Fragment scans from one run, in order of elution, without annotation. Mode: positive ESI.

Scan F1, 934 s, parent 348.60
(109.061 58) | (119.084 75) | (121.064 100) | (147.076 63) | (157.101 69) | (173.095 61) | (237.123 57) | (331.148 58) | (338.190 56) | (345.176 76)

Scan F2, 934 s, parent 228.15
(55.053 59) | (91.052 100) | (93.069 70) | (105.067 95) | (115.051 50) | (115.054 48) | (119.084 71) | (128.061 51) | (129.067 52) | (131.084 54)

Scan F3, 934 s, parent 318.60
(119.085 94) | (121.061 79) | (121.064 98) | (121.067 90) | (143.084 74) | (145.099 75) | (183.114 93) | (312.121 99) | (315.159 73) | (316.154 100)

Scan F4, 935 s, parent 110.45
(55.934 100) | (56.940 17) | (57.934 25) | (58.064 99) | (59.071 33) | (65.038 14) | (72.936 38) | (77.037 28) | (81.937 88) | (91.052 22)

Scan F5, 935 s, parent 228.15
(79.053 53) | (91.054 100) | (93.069 62) | (105.068 99) | (115.053 62) | (119.082 74) | (128.061 68) | (129.067 71) | (131.084 53) | (143.082 64)

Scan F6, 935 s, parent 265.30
(105.067 74) | (105.069 91) | (119.085 65) | (143.085 71) | (145.098 66) | (215.146 66) | (215.156 95) | (260.100 100) | (261.156 68) | (261.161 86)

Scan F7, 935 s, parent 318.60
(105.068 60) | (119.084 50) | (121.062 100) | (131.081 53) | (157.099 52) | (197.091 57) | (269.093 52) | (312.123 53) | (315.166 53) | (317.066 62)

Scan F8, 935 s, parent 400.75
(123.079 56) | (273.124 100) | (273.131 59) | (374.192 55) | (377.174 53) | (381.157 54) | (383.149 57) | (385.164 53) | (387.139 55) | (390.189 68)

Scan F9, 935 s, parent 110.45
(55.934 88) | (56.941 16) | (57.934 21) | (58.064 100) | (59.072 35) | (62.928 11) | (72.936 36) | (77.037 23) | (81.936 82) | (91.052 17)

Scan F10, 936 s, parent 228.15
(91.054 90) | (93.070 71) | (105.068 100) | (115.051 61) | (119.084 71) | (119.087 56) | (128.061 57) | (129.068 63) | (131.082 60) | (143.082 55)

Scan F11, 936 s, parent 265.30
(105.067 71) | (105.069 58) | (117.067 75) | (119.082 56) | (141.067 56) | (157.097 54) | (215.152 100) | (261.154 84) | (261.159 81) | (261.163 72)

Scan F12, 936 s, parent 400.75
(119.084 77) | (121.062 58) | (183.114 64) | (273.120 100) | (273.124 92) | (375.145 57) | (376.177 62) | (383.185 70) | (385.166 59) | (393.187 65)

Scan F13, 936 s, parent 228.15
(55.053 55) | (91.052 100) | (93.068 62) | (105.067 98) | (105.069 89) | (115.053 64) | (119.084 77) | (128.061 60) | (129.068 63) | (165.047 58)

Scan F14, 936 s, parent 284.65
(91.052 65) | (91.055 48) | (105.068 57) | (119.084 56) | (132.063 100) | (132.068 64) | (145.099 50) | (157.097 54) | (160.059 87) | (260.100 48)

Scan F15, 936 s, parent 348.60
(109.064 14) | (121.062 12) | (135.079 13) | (163.073 11) | (333.169 13) | (338.182 100) | (338.187 92) | (339.182 19) | (339.187 22) | (339.198 16)

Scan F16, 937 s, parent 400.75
(137.059 78) | (273.115 88) | (273.127 100) | (373.158 68) | (373.166 66) | (377.201 67) | (382.194 70) | (385.164 73) | (391.182 92) | (395.283 71)

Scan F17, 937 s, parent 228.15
(55.054 53) | (91.054 100) | (93.068 64) | (105.068 93) | (117.067 51) | (119.084 69) | (129.068 57) | (131.084 54) | (145.099 57) | (165.051 54)

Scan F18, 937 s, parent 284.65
(119.084 65) | (121.061 67) | (132.062 100) | (132.065 100) | (133.064 60) | (145.099 59) | (160.057 96) | (160.060 92) | (161.057 58) | (269.088 57)

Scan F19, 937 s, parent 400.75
(89.059 68) | (99.042 72) | (137.056 79) | (151.073 87) | (257.114 73) | (273.124 100) | (273.129 82) | (375.146 73) | (375.170 73) | (393.156 76)

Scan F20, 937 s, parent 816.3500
(653.307 35) | (685.318 38) | (685.325 31) | (687.260 33) | (708.264 31) | (740.469 32) | (745.417 100) | (745.436 62) | (746.422 55) | (746.441 31)

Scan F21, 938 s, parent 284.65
(105.067 61) | (105.069 63) | (119.085 69) | (121.064 48) | (132.063 92) | (132.066 85) | (133.062 58) | (160.059 100) | (161.060 69) | (237.123 46)

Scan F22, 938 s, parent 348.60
(89.058 25) | (133.085 19) | (182.046 21) | (241.119 20) | (338.182 100) | (338.190 79) | (339.159 19) | (339.179 19) | (339.187 22) | (339.192 18)

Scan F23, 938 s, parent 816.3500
(643.238 22) | (715.365 20) | (740.461 27) | (740.469 22) | (745.421 100) | (745.444 44) | (745.451 21) | (746.421 37) | (746.433 31) | (746.441 22)

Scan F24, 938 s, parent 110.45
(51.022 12) | (55.934 81) | (56.941 20) | (57.934 19) | (58.064 100) | (59.071 25) | (72.936 45) | (77.036 22) | (81.937 76) | (91.052 16)

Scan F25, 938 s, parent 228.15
(55.053 54) | (79.053 64) | (91.054 100) | (93.068 83) | (105.068 98) | (119.085 78) | (121.064 55) | (128.061 63) | (129.067 64) | (131.084 55)

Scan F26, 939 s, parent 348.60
(89.057 43) | (89.059 55) | (157.101 38) | (187.108 39) | (333.167 38) | (337.158 46) | (338.182 100) | (338.187 97) | (339.187 40) | (343.163 41)

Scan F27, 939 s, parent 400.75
(89.058 100) | (133.085 82) | (373.125 55) | (379.164 57) | (381.195 63) | (391.229 48) | (393.142 46) | (393.159 46) | (393.178 48) | (399.181 47)

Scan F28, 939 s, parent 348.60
(89.058 100) | (109.063 65) | (133.085 60) | (161.092 61) | (182.048 56) | (337.166 63) | (337.171 83) | (337.176 82) | (338.180 83) | (338.187 73)

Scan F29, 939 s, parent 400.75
(89.057 100) | (133.083 91) | (215.103 68) | (373.130 64) | (375.148 66) | (381.179 63) | (381.192 89) | (391.160 70) | (391.229 79) | (393.170 62)

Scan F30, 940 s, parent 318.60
(135.078 45) | (137.059 46) | (157.097 52) | (173.097 47) | (221.098 50) | (221.105 91) | (221.111 57) | (264.146 100) | (312.113 81) | (312.120 52)

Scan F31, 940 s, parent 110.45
(55.934 93) | (56.942 18) | (57.934 24) | (58.064 100) | (59.071 32) | (62.928 17) | (72.936 56) | (77.037 26) | (81.937 89) | (91.052 17)

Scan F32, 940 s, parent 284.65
(121.061 62) | (121.065 54) | (132.063 100) | (132.068 51) | (133.062 77) | (145.098 63) | (160.060 90) | (161.057 87) | (276.191 54) | (276.196 68)

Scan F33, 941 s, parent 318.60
(145.099 47) | (195.091 37) | (211.110 40) | (221.105 100) | (221.115 37) | (264.144 82) | (264.148 81) | (264.153 61) | (312.111 55) | (312.118 48)

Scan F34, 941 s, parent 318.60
(119.082 44) | (121.061 44) | (157.097 44) | (221.105 100) | (264.142 62) | (264.146 94) | (264.153 67) | (312.106 46) | (312.113 59) | (312.121 48)

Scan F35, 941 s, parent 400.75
(89.058 93) | (127.073 100) | (135.081 68) | (273.122 72) | (373.155 70) | (375.186 83) | (377.152 80) | (377.158 68) | (384.189 80) | (395.180 67)

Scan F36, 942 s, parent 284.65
(105.067 58) | (121.062 81) | (132.060 66) | (132.063 100) | (160.055 72) | (160.059 76) | (244.113 61) | (244.122 84) | (259.139 70) | (259.143 65)

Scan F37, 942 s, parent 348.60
(73.027 100) | (105.069 68) | (119.085 65) | (133.085 70) | (135.078 60) | (173.093 70) | (211.106 61) | (283.169 62) | (331.171 63) | (337.153 68)

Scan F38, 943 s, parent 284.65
(105.068 56) | (119.084 47) | (132.062 75) | (132.065 100) | (160.059 79) | (173.095 52) | (244.120 82) | (244.124 50) | (259.141 74) | (259.150 47)

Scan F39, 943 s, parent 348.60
(73.028 100) | (89.057 50) | (105.067 64) | (109.064 53) | (119.082 58) | (157.099 64) | (187.108 53) | (189.089 53) | (283.171 46) | (283.176 54)

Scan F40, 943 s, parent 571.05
(89.059 38) | (133.085 50) | (302.190 58) | (302.195 100) | (518.238 46) | (546.282 71) | (546.291 90) | (546.305 55) | (553.273 60) | (553.286 52)

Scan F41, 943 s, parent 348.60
(73.027 100) | (119.082 45) | (121.064 45) | (135.079 44) | (145.101 45) | (161.094 55) | (227.109 43) | (283.171 50) | (331.150 44) | (345.178 45)

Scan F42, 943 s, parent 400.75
(251.100 44) | (251.107 42) | (251.138 44) | (306.179 46) | (307.160 45) | (307.165 57) | (324.187 50) | (380.247 100) | (380.256 69) | (385.166 33)

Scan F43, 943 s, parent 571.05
(89.057 76) | (89.059 100) | (133.083 94) | (133.086 86) | (302.195 73) | (546.278 86) | (546.285 84) | (546.295 73) | (553.273 79) | (553.290 90)

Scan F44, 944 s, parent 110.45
(55.934 86) | (56.941 17) | (57.935 23) | (58.064 100) | (59.072 27) | (62.928 14) | (72.935 40) | (77.037 27) | (81.937 89) | (91.052 14)

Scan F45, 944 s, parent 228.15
(91.052 6) | (105.069 7) | (119.082 5) | (129.068 5) | (131.083 5) | (165.047 13) | (180.079 100) | (181.083 13) | (182.095 19) | (210.090 25)

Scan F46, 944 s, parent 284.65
(105.067 44) | (119.085 51) | (131.083 49) | (132.063 100) | (145.098 43) | (160.057 89) | (182.050 46) | (183.116 47) | (234.078 56) | (262.074 51)

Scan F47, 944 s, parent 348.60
(73.026 100) | (73.028 98) | (107.084 61) | (119.084 60) | (173.069 64) | (185.097 64) | (199.110 68) | (253.118 69) | (307.126 83) | (343.162 73)

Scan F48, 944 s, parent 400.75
(251.100 53) | (251.105 51) | (251.134 37) | (251.138 37) | (306.184 35) | (307.162 59) | (324.187 45) | (324.192 47) | (380.253 98) | (380.258 100)

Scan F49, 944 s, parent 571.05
(89.058 51) | (133.083 77) | (302.190 55) | (302.195 87) | (302.200 63) | (546.285 73) | (546.291 68) | (546.298 84) | (553.276 100) | (553.290 69)

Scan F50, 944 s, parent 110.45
(55.934 87) | (56.940 17) | (57.934 22) | (58.064 100) | (59.072 35) | (62.928 15) | (72.936 36) | (77.037 25) | (81.936 83) | (91.052 15)

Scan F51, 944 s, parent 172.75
(77.037 100) | (79.054 30) | (91.052 69) | (105.068 54) | (115.051 31) | (121.073 35) | (128.048 33) | (134.045 39) | (136.075 70) | (149.070 44)

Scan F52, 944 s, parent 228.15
(91.052 6) | (105.069 7) | (119.082 5) | (165.049 7) | (167.070 5) | (180.079 100) | (181.083 11) | (182.093 16) | (182.097 15) | (210.092 22)

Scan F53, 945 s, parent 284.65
(119.082 63) | (132.063 100) | (160.057 87) | (181.070 80) | (182.044 78) | (234.078 95) | (234.089 67) | (262.072 76) | (262.078 66) | (280.085 64)

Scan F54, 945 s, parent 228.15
(55.053 6) | (91.052 7) | (105.069 10) | (129.067 7) | (131.083 6) | (165.045 6) | (180.079 100) | (181.083 14) | (182.095 21) | (210.090 22)

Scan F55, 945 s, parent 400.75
(74.059 23) | (221.105 51) | (251.103 38) | (251.107 29) | (251.131 28) | (306.179 30) | (307.163 42) | (307.167 37) | (324.190 43) | (380.253 100)

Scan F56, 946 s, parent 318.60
(105.069 55) | (109.063 67) | (145.098 51) | (159.078 50) | (196.093 100) | (196.099 83) | (314.145 60) | (315.132 51) | (315.156 55) | (316.189 50)

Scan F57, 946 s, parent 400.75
(221.105 100) | (222.108 17) | (306.182 16) | (307.160 15) | (307.165 16) | (324.193 16) | (366.175 27) | (366.183 38) | (380.248 26) | (380.253 29)

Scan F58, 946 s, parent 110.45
(55.934 94) | (56.941 20) | (57.934 27) | (58.064 100) | (59.072 26) | (62.928 13) | (72.936 44) | (77.037 29) | (81.937 76) | (91.052 19)

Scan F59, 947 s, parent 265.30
(105.067 52) | (105.069 52) | (119.084 61) | (129.065 50) | (131.083 51) | (144.078 50) | (144.081 50) | (145.099 60) | (169.075 48) | (184.086 100)

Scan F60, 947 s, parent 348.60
(112.110 61) | (112.113 50) | (119.084 34) | (221.103 83) | (221.107 100) | (221.111 65) | (229.092 35) | (229.104 34) | (344.144 33) | (344.154 34)

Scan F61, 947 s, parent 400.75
(221.107 100) | (222.108 11) | (247.130 6) | (269.075 10) | (366.178 30) | (366.183 28) | (367.178 7) | (367.186 7) | (380.250 9) | (380.256 8)

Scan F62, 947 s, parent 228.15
(91.052 90) | (91.055 67) | (105.068 100) | (115.053 48) | (119.084 59) | (128.059 61) | (129.067 56) | (131.084 57) | (180.077 76) | (180.083 59)

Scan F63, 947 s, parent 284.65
(105.068 62) | (119.085 66) | (132.063 93) | (160.057 62) | (182.044 70) | (182.048 70) | (234.078 100) | (262.072 63) | (262.079 64) | (280.085 58)

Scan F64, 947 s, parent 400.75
(172.095 6) | (221.107 100) | (222.106 13) | (247.121 7) | (247.125 6) | (269.072 12) | (366.180 32) | (367.175 4) | (367.180 8) | (367.188 4)

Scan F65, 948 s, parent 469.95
(435.188 60) | (437.188 61) | (441.183 65) | (441.239 61) | (445.185 100) | (446.169 66) | (447.190 61) | (452.173 75) | (456.170 61) | (456.200 64)

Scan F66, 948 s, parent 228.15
(91.052 80) | (91.056 56) | (93.068 59) | (105.067 100) | (105.069 96) | (119.084 74) | (128.061 55) | (129.067 55) | (131.081 59) | (131.084 59)

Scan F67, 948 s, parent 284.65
(105.068 53) | (121.062 45) | (131.084 41) | (132.063 100) | (132.066 69) | (137.059 41) | (160.057 64) | (174.090 47) | (234.080 51) | (277.190 41)

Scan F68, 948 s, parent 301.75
(105.067 46) | (105.069 46) | (131.083 45) | (143.082 47) | (145.099 39) | (150.052 100) | (150.055 67) | (161.058 37) | (161.092 38) | (213.122 40)

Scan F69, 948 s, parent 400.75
(172.093 5) | (221.107 100) | (222.106 13) | (222.114 8) | (247.121 6) | (247.125 5) | (269.075 9) | (366.180 31) | (367.180 6) | (367.188 6)

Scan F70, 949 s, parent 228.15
(91.051 80) | (93.068 64) | (105.067 82) | (105.069 100) | (119.084 72) | (121.064 45) | (128.061 48) | (129.067 52) | (131.084 49) | (143.084 57)

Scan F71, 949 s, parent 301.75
(105.068 45) | (119.082 43) | (131.083 51) | (143.080 39) | (143.085 41) | (147.081 42) | (150.053 100) | (159.076 38) | (169.097 36) | (299.099 39)

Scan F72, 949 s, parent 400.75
(174.049 12) | (174.053 9) | (221.105 100) | (222.106 13) | (222.110 12) | (235.076 9) | (235.080 10) | (269.075 12) | (366.178 35) | (366.188 18)

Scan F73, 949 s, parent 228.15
(77.037 50) | (79.053 60) | (91.052 85) | (93.068 68) | (105.067 100) | (115.054 50) | (119.082 66) | (128.059 51) | (129.068 54) | (143.084 56)

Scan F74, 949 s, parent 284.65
(105.067 50) | (105.069 76) | (132.062 79) | (132.065 100) | (137.056 54) | (145.098 48) | (157.099 48) | (160.057 59) | (277.186 82) | (277.190 79)

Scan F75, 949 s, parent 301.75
(105.068 53) | (107.082 34) | (107.085 40) | (119.084 39) | (121.061 37) | (143.084 38) | (150.053 100) | (173.093 34) | (199.106 35) | (299.101 35)

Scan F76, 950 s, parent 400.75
(174.051 58) | (193.069 41) | (193.073 38) | (221.096 19) | (221.107 100) | (222.108 17) | (235.078 53) | (269.072 16) | (366.180 35) | (366.194 14)

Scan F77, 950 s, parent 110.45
(55.934 100) | (56.941 16) | (57.935 26) | (58.064 86) | (59.072 31) | (72.936 34) | (77.037 22) | (81.937 76) | (91.052 14) | (91.055 17)

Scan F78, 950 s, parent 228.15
(55.052 51) | (91.054 98) | (93.069 68) | (105.069 81) | (115.054 53) | (119.084 70) | (121.062 59) | (129.068 53) | (131.083 57) | (220.168 100)

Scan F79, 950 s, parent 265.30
(111.063 14) | (119.058 19) | (144.054 13) | (144.063 13) | (144.078 44) | (161.080 22) | (169.075 100) | (170.073 16) | (186.101 16) | (229.119 52)

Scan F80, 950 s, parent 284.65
(105.068 48) | (132.065 100) | (137.058 75) | (151.073 55) | (160.055 50) | (160.059 83) | (262.124 56) | (277.183 61) | (277.190 98) | (277.197 51)

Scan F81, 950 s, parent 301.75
(105.065 42) | (105.068 43) | (107.084 51) | (119.084 45) | (131.083 47) | (145.098 42) | (147.079 43) | (150.053 100) | (150.060 52) | (157.101 47)

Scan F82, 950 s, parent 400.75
(174.051 85) | (193.069 76) | (193.077 24) | (221.103 35) | (221.107 39) | (235.078 100) | (366.175 16) | (366.186 13) | (392.155 13) | (398.205 12)

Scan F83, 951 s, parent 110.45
(55.934 100) | (56.940 19) | (57.934 19) | (58.064 94) | (59.071 28) | (62.928 15) | (72.936 36) | (77.037 22) | (81.936 88) | (91.052 16)

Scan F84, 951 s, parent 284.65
(132.062 100) | (132.066 59) | (137.056 54) | (137.061 56) | (160.057 62) | (178.088 48) | (262.117 61) | (262.122 67) | (277.186 69) | (277.190 73)

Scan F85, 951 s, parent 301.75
(105.068 42) | (105.071 41) | (119.082 41) | (150.052 41) | (150.055 56) | (152.022 43) | (152.026 42) | (169.004 41) | (198.028 100) | (209.096 39)

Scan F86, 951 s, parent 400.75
(89.058 39) | (133.085 24) | (174.051 88) | (174.055 58) | (193.067 69) | (221.105 16) | (235.078 100) | (373.166 11) | (376.133 13) | (391.085 12)

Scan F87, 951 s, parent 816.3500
(759.403 22) | (784.495 22) | (789.434 67) | (789.445 100) | (789.473 36) | (790.420 26) | (790.436 42) | (790.448 44) | (790.456 30) | (790.467 29)

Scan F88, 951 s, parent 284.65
(119.084 58) | (132.063 100) | (132.067 83) | (145.099 56) | (160.055 53) | (160.059 92) | (178.088 47) | (262.117 94) | (277.186 69) | (277.191 61)

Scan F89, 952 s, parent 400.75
(89.058 35) | (133.083 22) | (174.051 96) | (193.067 72) | (193.071 74) | (235.078 100) | (257.100 19) | (376.139 19) | (376.144 19) | (389.158 20)

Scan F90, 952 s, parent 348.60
(109.064 92) | (119.084 70) | (121.062 65) | (145.101 64) | (207.089 76) | (207.093 76) | (211.108 63) | (215.105 62) | (344.139 67) | (344.146 100)

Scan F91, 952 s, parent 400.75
(89.058 57) | (174.049 93) | (193.069 70) | (235.076 100) | (235.082 87) | (256.090 50) | (256.095 49) | (257.098 48) | (376.139 40) | (389.158 40)

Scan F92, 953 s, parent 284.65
(105.067 43) | (119.084 45) | (121.062 39) | (132.063 100) | (143.084 42) | (157.099 40) | (160.057 85) | (187.112 49) | (262.117 43) | (262.124 47)

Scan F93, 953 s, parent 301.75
(125.014 14) | (141.009 17) | (152.024 48) | (154.019 15) | (169.002 57) | (170.031 16) | (170.035 20) | (171.001 16) | (198.030 100) | (200.029 19)

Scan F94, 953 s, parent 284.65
(105.068 60) | (119.082 62) | (129.068 47) | (132.062 100) | (132.067 87) | (145.099 59) | (157.098 50) | (159.115 48) | (160.055 67) | (160.061 82)

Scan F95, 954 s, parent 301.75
(125.013 20) | (141.007 22) | (152.024 68) | (154.018 14) | (169.002 66) | (170.033 20) | (170.999 18) | (198.030 100) | (199.033 11) | (200.027 29)

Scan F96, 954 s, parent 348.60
(121.062 88) | (135.078 87) | (147.078 76) | (157.099 77) | (159.078 100) | (161.094 94) | (173.093 76) | (255.132 79) | (338.175 78) | (345.173 77)

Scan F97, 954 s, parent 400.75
(213.090 58) | (256.090 98) | (256.095 100) | (257.096 87) | (257.102 69) | (376.136 73) | (376.142 58) | (381.174 74) | (389.161 65) | (397.119 67)

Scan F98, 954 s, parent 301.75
(125.013 22) | (141.006 22) | (141.009 21) | (152.024 52) | (169.002 57) | (170.031 19) | (170.035 19) | (171.001 20) | (198.030 100) | (200.027 25)

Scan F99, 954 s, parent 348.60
(135.076 78) | (135.080 77) | (173.093 99) | (195.113 69) | (225.125 68) | (227.107 77) | (256.140 100) | (332.219 78) | (338.175 75) | (338.180 72)

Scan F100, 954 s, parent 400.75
(221.103 78) | (221.107 76) | (369.131 69) | (373.158 55) | (375.170 52) | (376.142 52) | (383.183 54) | (387.150 54) | (397.117 100) | (397.128 70)

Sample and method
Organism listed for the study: Water
Preparation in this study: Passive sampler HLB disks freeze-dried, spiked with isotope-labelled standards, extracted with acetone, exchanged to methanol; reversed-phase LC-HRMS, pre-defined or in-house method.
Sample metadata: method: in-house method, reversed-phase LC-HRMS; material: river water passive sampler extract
